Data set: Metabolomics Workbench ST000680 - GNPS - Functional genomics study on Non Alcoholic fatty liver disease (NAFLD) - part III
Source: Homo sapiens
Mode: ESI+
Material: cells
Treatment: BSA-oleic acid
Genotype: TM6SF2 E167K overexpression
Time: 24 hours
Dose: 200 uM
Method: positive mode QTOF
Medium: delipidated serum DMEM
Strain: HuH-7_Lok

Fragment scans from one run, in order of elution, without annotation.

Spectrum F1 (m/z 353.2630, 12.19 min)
  59.0624 <0.01>
  74.0977 <0.42>
  75.0570 <0.02>
  75.1003 <0.10>
  88.1164 <0.02>
  149.0212 <0.03>
  226.9987 <0.02>
  232.9150 <0.01>
  232.9311 <0.03>
  248.9783 <0.08>
  252.1621 <0.01>
  266.1517 <0.02>
  270.1455 <0.02>
  292.9908 <0.02>
  293.0488 <0.01>
  293.0826 <0.01>
  293.1672 <0.02>
  311.1737 <0.02>
  317.2784 <0.01>
  336.2640 <0.01>
  336.2950 <0.02>
  353.2632 <1.00>

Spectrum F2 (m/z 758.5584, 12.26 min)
  184.0725 <0.15>
  281.0490 <0.01>
  758.5637 <1.00>

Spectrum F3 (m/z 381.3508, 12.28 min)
  60.0831 <0.04>
  102.1283 <1.00>
  103.1311 <0.41>
  149.0214 <0.01>
  189.1621 <0.01>
  203.1803 <0.01>
  217.1917 <0.01>
  280.1600 <0.01>
  299.2727 <0.05>
  311.2725 <0.02>
  381.3502 <0.29>

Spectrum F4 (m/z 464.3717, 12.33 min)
  74.0981 <0.60>
  88.1129 <0.03>
  147.0608 <0.02>
  149.0209 <0.02>
  209.0333 <0.02>
  223.0579 <0.02>
  301.1380 <0.02>
  302.1499 <0.02>
  326.9812 <0.02>
  341.0135 <0.03>
  342.0247 <0.04>
  343.0177 <0.16>
  381.2227 <0.02>
  382.2985 <0.03>
  391.2933 <0.03>
  423.3274 <0.02>
  429.0910 <0.03>
  429.2429 <0.02>
  431.0875 <0.15>
  447.1210 <0.30>
  447.1847 <0.03>
  464.3736 <1.00>

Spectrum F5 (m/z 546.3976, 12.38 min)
  71.0895 <0.01>
  89.0627 <0.01>
  121.0661 <0.01>
  131.0670 <0.01>
  133.0860 <0.03>
  163.1091 <0.01>
  165.0910 <0.01>
  177.1129 <0.01>
  247.2045 <0.04>
  291.2337 <0.06>
  315.1833 <0.01>
  335.2562 <0.03>
  403.2409 <0.06>
  485.3317 <0.01>
  486.1374 <0.01>
  486.1592 <0.01>
  486.2441 <0.02>
  511.3823 <0.01>
  529.3768 <0.31>
  544.6253 <0.01>
  544.6834 <0.01>
  546.4007 <1.00>
